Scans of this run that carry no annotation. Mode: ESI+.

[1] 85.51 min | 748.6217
- Main peaks, 10-100%: 184.0218, 731.0559
- Other peaks, 0-10%: 185.0250, 548.4980, 688.0801, 705.6353, 730.1069, 731.8136

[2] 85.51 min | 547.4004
- Main peaks, 10-100%: 133.0862, 193.0127, 305.1380
- Other peaks, 0-10%: 263.0180, 292.2356, 467.2165

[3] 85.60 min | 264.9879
- Main peaks, 10-100%: 222.9767, 223.9782, 224.9790, 264.9871
- Other peaks, 0-10%: 221.9927, 247.9720

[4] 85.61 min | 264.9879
- Main peaks, 10-100%: 163.1621, 181.0616, 205.1307, 246.2990, 247.2685
- Other peaks, 0-10%: 123.1593, 165.2076, 191.0317, 222.2210, 223.2383, 224.1942, 229.1693, 236.1769, 248.1405

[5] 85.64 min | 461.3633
- Main peaks, 10-100%: 289.1422, 303.3169, 307.2649, 401.2791, 403.2700, 405.4113, 443.2843, 444.3291, 452.7029
- Other peaks, 0-10%: 155.1785, 399.4402, 417.3057, 445.1031, 453.5435

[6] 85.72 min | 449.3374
- Main peaks, 10-100%: 142.0511, 290.2721, 291.2715, 361.2822, 389.1270, 390.0565, 391.0089, 393.2053, 413.4391, 431.3450, 432.3414
- Other peaks, 0-10%: 267.1712, 366.1759, 403.3011

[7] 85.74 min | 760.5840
- Main peaks, 10-100%: 183.9884, 742.3949, 743.4343
- Other peaks, 0-10%: 281.0202, 431.1203, 503.4821, 504.2358, 505.1685, 547.3964, 619.5118, 675.2184, 700.2637, 701.0728, 702.1477

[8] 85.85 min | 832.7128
- Main peaks, 10-100%: 183.9807
- Other peaks, 0-10%: 185.0360, 577.1960, 649.7177, 745.7142, 771.6851, 772.5410, 773.8105, 796.6329, 814.6501, 815.7457

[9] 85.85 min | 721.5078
- Main peaks, 10-100%: 133.0859, 184.0731, 185.0767, 291.2324
- Other peaks, 0-10%: 121.0647, 165.0907, 177.1123, 186.0770, 247.2061

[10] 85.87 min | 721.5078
- Main peaks, 10-100%: 184.0603, 662.3695, 704.1143, 705.4810, 713.0294
- Other peaks, 0-10%: 335.2853, 485.1982, 531.5194, 589.7957, 594.2686, 661.4753, 664.3341, 678.3014, 706.2469

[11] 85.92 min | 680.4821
- Main peaks, 10-100%: 524.6817, 550.1465, 584.3802, 592.4874, 595.1622, 608.6175, 620.4088, 622.4118, 624.4996, 625.3406, 634.3588, 636.4487, 662.4420, 663.4113

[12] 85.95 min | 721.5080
- Main peaks, 10-100%: 183.9812, 185.0352, 594.4565, 595.4576, 661.1613, 663.2190, 677.1185, 678.8176, 703.3756, 704.3356
- Other peaks, 0-10%: 482.7777, 664.3175, 675.4216, 685.4436

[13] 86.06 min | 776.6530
- Main peaks, 10-100%: 184.0249, 758.5964, 759.6924
- Other peaks, 0-10%: 185.0703, 428.3452, 563.6923, 581.6306, 593.6240, 603.9010, 653.6870, 663.8317, 717.0870, 718.7305, 733.5833

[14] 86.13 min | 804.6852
- Main peaks, 10-100%: 183.9995
- Other peaks, 0-10%: 185.0507, 591.4780, 744.3516, 745.5905, 761.0029, 786.0890, 786.6935, 787.7068

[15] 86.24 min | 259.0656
- Main peaks, 10-100%: 89.9795, 157.0569, 159.1010, 175.1441, 185.0458, 199.1505, 201.1384, 213.2226, 217.0687, 240.2439, 241.1309
- Other peaks, 0-10%: 165.2021, 169.0857, 227.1711

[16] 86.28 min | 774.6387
- Main peaks, 10-100%: 184.0067, 731.5428, 756.7009
- Other peaks, 0-10%: 630.8530, 646.6057, 757.6820, 765.1630

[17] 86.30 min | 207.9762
- Main peaks, 10-100%: 85.1164, 128.1049, 133.1672, 137.0230, 145.1257, 148.1541, 151.1260, 167.0231, 180.1282, 190.2047, 191.2163

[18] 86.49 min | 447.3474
- Main peaks, 10-100%: 141.0575, 289.0691, 307.2043
- Other peaks, 0-10%: 85.1174, 149.0063, 387.0439, 389.0598, 429.4152, 430.2783

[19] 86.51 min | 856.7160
- Main peaks, 10-100%: 184.0096, 797.7750
- Other peaks, 0-10%: 673.6539, 796.6437, 839.6073

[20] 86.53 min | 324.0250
- Main peaks, 10-100%: 264.1174, 265.0798, 282.1602, 306.2008
- Other peaks, 0-10%: 199.0224, 268.2555, 279.2774, 305.2365, 307.1135

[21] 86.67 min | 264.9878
- Main peaks, 10-100%: 222.9767, 223.9782, 224.9789, 264.9870
- Other peaks, 0-10%: 221.9926, 247.9722

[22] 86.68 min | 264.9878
- Main peaks, 10-100%: 149.1018, 181.1199, 205.0602, 206.8331, 209.1468, 223.1775, 233.1413, 247.0616, 247.9993
- Other peaks, 0-10%: 121.0783, 159.0817, 163.1314, 167.1304, 221.0887

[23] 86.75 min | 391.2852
- Main peaks, 10-100%: 113.0750, 148.9824, 166.9992, 261.1477, 279.1378
- Other peaks, 0-10%: 373.2934

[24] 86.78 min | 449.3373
- Main peaks, 10-100%: 389.1201, 390.0511, 391.1434, 406.1844, 431.3476, 432.3141
- Other peaks, 0-10%: 141.1809, 179.0858, 291.2513, 404.1300, 405.2976, 407.2749, 413.2454, 433.2790

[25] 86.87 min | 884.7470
- Main peaks, 10-100%: 183.9731, 824.6882, 866.5787, 867.6912
- Other peaks, 0-10%: 600.0110, 602.5237, 627.8829, 797.7283, 799.6674, 826.0251, 826.8312, 875.9200

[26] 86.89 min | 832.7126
- Main peaks, 10-100%: 183.9740, 184.9986
- Other peaks, 0-10%: 355.1447, 576.6909, 772.4751, 773.5437, 774.6038, 788.4330, 789.3259, 815.0789, 815.8223, 824.3472

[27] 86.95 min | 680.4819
- Main peaks, 10-100%: 398.2939, 538.3270, 584.4450, 591.1844, 595.2745, 598.2985, 620.2631, 624.5522, 644.6545, 661.9734, 662.5923, 663.5450, 671.4872, 675.1399

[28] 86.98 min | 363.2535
- Main peaks, 10-100%: 148.9024, 247.1595, 265.1882, 302.8841, 304.0924, 305.1144, 307.2124, 317.2413, 319.2586, 321.1175, 327.2480, 345.2280
- Other peaks, 0-10%: 331.2501, 346.3208

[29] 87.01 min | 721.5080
- Main peaks, 10-100%: 184.0358, 661.2717, 677.4897, 702.7850, 703.5660, 704.4393
- Other peaks, 0-10%: 253.2884, 437.2154, 463.4978, 533.4675, 535.2020, 558.3004, 662.6637, 663.2942

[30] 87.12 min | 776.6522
- Main peaks, 10-100%: 184.0319, 591.4916, 758.6876, 759.6909
- Other peaks, 0-10%: 185.0665, 236.0714, 381.2101, 441.3516, 535.4020, 652.8619, 691.4286, 716.5792, 732.7815, 733.8870

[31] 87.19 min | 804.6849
- Main peaks, 10-100%: 184.0301
- Other peaks, 0-10%: 591.5222, 663.6577, 745.2979, 786.6328, 787.6847

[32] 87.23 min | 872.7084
- Main peaks, 10-100%: 184.0187, 813.6830, 814.6842, 854.4491, 855.0669, 855.6783
- Other peaks, 0-10%: 492.2353, 599.5629, 687.8503, 770.2864, 812.2814, 824.7535, 828.8464, 843.9584

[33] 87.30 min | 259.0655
- Main peaks, 10-100%: 90.1239, 199.0656, 201.1947, 214.0534, 215.1060, 216.9825, 231.2480, 240.1257, 241.1639, 242.2857
- Other peaks, 0-10%: 121.0335, 206.0804, 213.1554, 216.1026

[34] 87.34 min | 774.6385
- Main peaks, 10-100%: 183.9633
- Other peaks, 0-10%: 184.8973, 676.6382, 714.7764, 731.7445, 737.0430, 756.2897, 757.0115, 757.8318

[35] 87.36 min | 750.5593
- Main peaks, 10-100%: 184.0188, 390.3412, 591.6117, 665.4617, 689.6440, 690.3164, 691.0267, 692.0723, 707.7006, 715.5189, 722.5577, 731.7262, 732.4500, 733.4702

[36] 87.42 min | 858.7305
- Main peaks, 10-100%: 183.9972
- Other peaks, 0-10%: 185.1149, 798.7371, 799.6682, 840.6974, 841.6091

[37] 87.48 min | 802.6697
- Main peaks, 10-100%: 183.9949, 784.7010
- Other peaks, 0-10%: 742.7650, 759.6372, 785.6212

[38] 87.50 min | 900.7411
- Main peaks, 10-100%: 184.0158, 601.5818, 603.6633, 621.5848, 841.7107, 842.7231, 882.2355, 883.0768, 883.9449
- Other peaks, 0-10%: 492.5530, 520.6168, 717.7040, 762.6519, 856.4067

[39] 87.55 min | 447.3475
- Main peaks, 10-100%: 99.0861, 141.0270, 289.0565, 307.0825, 387.1410, 429.3598
- Other peaks, 0-10%: 148.9647, 388.3061, 389.1267, 411.2721, 430.3175

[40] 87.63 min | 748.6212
- Main peaks, 10-100%: 184.0227, 730.6548, 731.5740
- Other peaks, 0-10%: 185.0777, 364.3301, 510.4731, 565.5057, 688.1106, 688.7828, 689.9357, 690.9996, 704.2075, 705.4473, 729.6865

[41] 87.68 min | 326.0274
- Main peaks, 10-100%: 265.9708, 266.9660
- Other peaks, 0-10%: 265.1379, 307.2076, 308.2212, 309.3291

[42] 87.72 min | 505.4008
- Main peaks, 10-100%: 417.3117, 420.0032, 445.2432, 446.3452, 447.3459, 487.4399, 488.3379, 496.3817, 497.0382
- Other peaks, 0-10%: 429.3448, 433.0887, 461.3000, 462.2590, 469.3745

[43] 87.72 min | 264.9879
- Main peaks, 10-100%: 222.9766, 223.9782, 224.9789, 264.9870
- Other peaks, 0-10%: 221.9926, 247.9720

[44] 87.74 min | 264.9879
- Main peaks, 10-100%: 181.1230, 205.0305, 223.0806, 246.2450, 247.1866
- Other peaks, 0-10%: 109.1233, 191.0678, 207.0041, 209.2304, 219.1516, 222.1857, 229.1673, 237.1481, 247.9996

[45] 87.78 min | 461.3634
- Main peaks, 10-100%: 141.1719, 155.2000, 289.2656, 303.2417, 359.2111, 399.2465, 401.2351, 402.0976, 403.2501, 443.4139, 444.4497, 452.5304, 459.3441
- Other peaks, 0-10%: 425.3853

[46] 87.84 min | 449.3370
- Main peaks, 10-100%: 389.0327, 391.0953, 431.3604, 432.3454, 449.3398
- Other peaks, 0-10%: 142.1231, 290.1834, 291.1230, 309.2991, 347.2146, 389.9885, 403.4131, 405.2471, 406.1375

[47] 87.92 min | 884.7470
- Main peaks, 10-100%: 184.0251, 824.6809, 825.8845, 867.7917
- Other peaks, 0-10%: 601.6560, 699.3442, 797.7278, 799.0579, 799.7312, 823.4650, 826.6532, 841.0237, 866.0394, 867.1135

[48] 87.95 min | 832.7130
- Main peaks, 10-100%: 183.9767, 814.4703
- Other peaks, 0-10%: 185.1030, 594.4976, 772.4480, 773.3324, 774.3191, 788.5659, 815.3170

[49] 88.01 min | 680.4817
- Main peaks, 10-100%: 311.2610, 492.5832, 584.3160, 608.2942, 616.0272, 622.4836, 624.3860, 636.3177, 644.3607, 648.3429, 659.3351, 662.2516, 662.9071, 663.6194

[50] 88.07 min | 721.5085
- Main peaks, 10-100%: 183.9987, 185.0406, 660.9857, 675.5312, 677.1584, 703.3171, 704.4777
- Other peaks, 0-10%: 436.9938, 453.2391, 537.4733, 619.5789, 663.0596, 664.9061, 679.4496

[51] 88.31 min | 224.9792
- Main peaks, 10-100%: 71.0981, 123.0738, 124.1351, 164.0922, 165.1983, 169.0502, 182.1231, 183.0337, 206.2489, 207.1572

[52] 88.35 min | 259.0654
- Main peaks, 10-100%: 110.8414, 156.9566, 174.0600, 174.9612, 185.1271, 199.1712, 201.2020, 213.2351, 215.0529, 217.1825, 230.1940, 231.2112, 241.1202, 242.0914

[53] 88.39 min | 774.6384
- Main peaks, 10-100%: 184.0157, 731.5887, 756.6984
- Other peaks, 0-10%: 463.4265, 512.1920, 628.7863, 714.4877, 715.6700, 732.4406, 757.5674

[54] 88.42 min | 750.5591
- Main peaks, 10-100%: 184.0730, 185.0767, 400.9972
- Other peaks, 0-10%: 186.0770, 387.2844, 398.9944

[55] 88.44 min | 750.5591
- Main peaks, 10-100%: 183.9980, 185.1170, 652.6198, 665.2296, 690.2458, 691.8728, 707.4469, 732.4553, 733.4470
- Other peaks, 0-10%: 390.3014, 519.5275, 687.1681, 714.5682, 744.3965

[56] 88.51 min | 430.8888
- Main peaks, 10-100%: 208.9528, 318.9384, 320.9339
- Other peaks, 0-10%: 210.9408, 413.3478

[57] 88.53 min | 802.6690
- Main peaks, 10-100%: 183.9559, 784.6498
- Other peaks, 0-10%: 742.5455, 743.7224, 785.5995, 794.0525

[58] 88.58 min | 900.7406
- Main peaks, 10-100%: 184.0490, 492.9825, 520.4760, 601.7322, 603.5521, 621.5988, 636.7412, 840.2924, 841.6993, 842.8466, 882.4525, 883.4924, 884.2506
- Other peaks, 0-10%: 599.4729

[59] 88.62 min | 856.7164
- Main peaks, 10-100%: 183.9802, 797.7233
- Other peaks, 0-10%: 184.9888, 796.5590, 838.2490, 838.9863

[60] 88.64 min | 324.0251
- Main peaks, 10-100%: 263.9333, 265.0057, 306.2201
- Other peaks, 0-10%: 239.0341, 265.9409, 278.1299, 281.2321, 296.1692, 305.3049, 307.1837

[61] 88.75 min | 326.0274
- Main peaks, 10-100%: 224.9787, 266.0056, 266.9892
- Other peaks, 0-10%: 223.9781

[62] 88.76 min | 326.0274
- Main peaks, 10-100%: 265.9129, 266.9768
- Other peaks, 0-10%: 307.1785, 308.1823

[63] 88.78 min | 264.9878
- Main peaks, 10-100%: 222.9765, 223.9780, 224.9787, 264.9868
- Other peaks, 0-10%: 221.9925, 247.9719

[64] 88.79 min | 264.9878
- Main peaks, 10-100%: 177.1085, 181.0682, 206.9722, 246.2294, 247.2087, 248.1302
- Other peaks, 0-10%: 101.1249, 137.1719, 162.1841, 201.2569, 205.9238, 209.1694, 229.0060, 248.9919

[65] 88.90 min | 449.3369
- Main peaks, 10-100%: 141.0773, 179.0092, 291.1563, 348.9987, 389.0952, 390.0674, 391.1754, 405.3601, 431.3547, 432.3669, 433.3425
- Other peaks, 0-10%: 289.0980, 375.4374, 392.0567

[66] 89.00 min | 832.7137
- Main peaks, 10-100%: 183.9939, 814.8380
- Other peaks, 0-10%: 185.0921, 355.1218, 594.5503, 649.7698, 772.7605, 773.6230, 815.8029

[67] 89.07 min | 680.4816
- Main peaks, 10-100%: 425.1342, 492.2723, 584.2424, 597.2502, 598.3132, 620.3175, 621.3201, 623.3758, 624.6281, 634.6129, 644.5446, 661.9127, 662.5610, 663.4844

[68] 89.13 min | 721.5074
- Main peaks, 10-100%: 184.0829, 185.0736, 437.2261, 636.4429, 661.6044, 690.7812, 702.8682, 703.6700, 705.1056
- Other peaks, 0-10%: 595.4396, 597.4816, 660.7909, 676.5369, 679.4939

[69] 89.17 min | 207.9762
- Main peaks, 10-100%: 102.0776, 148.1335, 151.1409, 164.2110, 167.0303, 172.2096, 189.1003, 190.1905, 193.0646

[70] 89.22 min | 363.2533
- Main peaks, 10-100%: 149.0031, 195.1729, 247.0572, 265.1918, 303.0055, 305.1053, 307.1844, 317.3357, 321.1829, 327.2301, 345.2568, 346.2447
- Other peaks, 0-10%: 275.3210, 304.0808

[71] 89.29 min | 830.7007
- Main peaks, 10-100%: 184.0063
- Other peaks, 0-10%: 574.6868, 771.6936, 812.5492

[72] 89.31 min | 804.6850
- Main peaks, 10-100%: 183.9630, 745.3994
- Other peaks, 0-10%: 313.3166, 591.1105, 591.7604, 663.4801, 720.1956, 761.3822, 787.0640, 787.7284, 801.8569

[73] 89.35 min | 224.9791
- Main peaks, 10-100%: 111.0767, 123.0860, 165.0951, 168.1765, 169.0333, 179.0891, 207.1778
- Other peaks, 0-10%: 110.1275, 162.8671

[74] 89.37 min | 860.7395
- Main peaks, 10-100%: 183.9613, 185.0564, 186.0735, 576.0918, 775.2216, 800.8398, 802.0933, 802.9344, 830.3549, 838.7423, 842.5455, 843.6086
- Other peaks, 0-10%: 449.1869, 824.6292

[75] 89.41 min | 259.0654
- Main peaks, 10-100%: 90.1124, 141.0953, 156.9629, 159.1069, 175.0957, 187.1083, 197.2275, 198.1284, 199.1256, 215.0988, 216.9640, 240.1433, 241.1178, 242.0471

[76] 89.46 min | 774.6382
- Main peaks, 10-100%: 184.0320, 731.6223, 756.9526
- Other peaks, 0-10%: 518.5533, 712.6384, 716.3956, 745.8135, 757.6744, 766.1624

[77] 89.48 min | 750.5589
- Main peaks, 10-100%: 184.0730, 185.0766, 400.9967
- Other peaks, 0-10%: 186.0773, 387.2896, 398.9933, 399.9963

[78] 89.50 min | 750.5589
- Main peaks, 10-100%: 184.0771, 185.1332, 364.3351, 567.0244, 665.4087, 689.8196, 690.4957, 692.0964, 692.8114, 705.5049, 706.5873, 707.6381, 731.8412, 732.5914

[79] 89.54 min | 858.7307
- Main peaks, 10-100%: 183.9978
- Other peaks, 0-10%: 184.8578, 798.5645, 799.6086, 840.5940, 841.5922

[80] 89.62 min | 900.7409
- Main peaks, 10-100%: 184.0641, 601.6258, 603.6326, 621.5863, 841.7344, 842.9991, 882.5187, 883.7439
- Other peaks, 0-10%: 520.5051, 742.4448, 793.1301, 815.6797, 839.7355, 866.8617

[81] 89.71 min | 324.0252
- Main peaks, 10-100%: 263.9489, 264.9563, 306.2323
- Other peaks, 0-10%: 262.1895, 267.8814, 280.3157, 281.1974, 305.3666, 307.0351

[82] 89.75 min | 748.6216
- Main peaks, 10-100%: 183.9883, 729.8041, 730.6554, 748.6305
- Other peaks, 0-10%: 184.9809, 364.2925, 663.2552, 688.3535, 689.3241, 690.2954, 704.1644, 712.0894, 731.5059, 739.6145

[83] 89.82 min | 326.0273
- Main peaks, 10-100%: 265.9640, 266.9778
- Other peaks, 0-10%: 265.0337, 307.2448, 308.2025, 309.1583

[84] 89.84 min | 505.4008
- Main peaks, 10-100%: 445.1603, 447.3336, 461.4926, 469.2623, 470.3335, 487.4434, 488.3558, 496.8864
- Other peaks, 0-10%: 387.2097, 417.3867, 423.1293, 431.3757, 446.5060, 463.2318

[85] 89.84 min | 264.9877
- Main peaks, 10-100%: 222.9765, 223.9781, 224.9787, 264.9868
- Other peaks, 0-10%: 221.9925, 247.9719

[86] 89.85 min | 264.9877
- Main peaks, 10-100%: 204.9716, 207.1324, 246.1129, 247.1535
- Other peaks, 0-10%: 163.0987, 165.1437, 177.1713, 181.0916, 191.2229, 206.0464, 219.2543, 220.0341, 221.0656, 229.2088

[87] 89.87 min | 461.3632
- Main peaks, 10-100%: 289.2146, 303.1705, 307.3426, 321.2527, 376.0359, 387.2449, 401.2060, 402.2490, 403.2167, 443.3790, 444.3900
- Other peaks, 0-10%: 399.3515, 417.2003, 418.4307

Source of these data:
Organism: Homo sapiens
Instrument: LTQ Orbitrap Velos
Preparation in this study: MPLEx chloroform/methanol extraction of cell monolayers; lipid (organic) phase analysed by LC-MS/MS on an LTQ Orbitrap Velos, positive mode, C18 (HSST3) column.
Treatment: mock infection
Material: cultured lung cells, lipid extract
Strain: Calu-3
Extract: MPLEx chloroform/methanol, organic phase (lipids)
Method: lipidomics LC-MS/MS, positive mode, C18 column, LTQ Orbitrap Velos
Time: 7 h
Dataset: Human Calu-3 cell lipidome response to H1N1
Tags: omics, lipidomics, H7N9
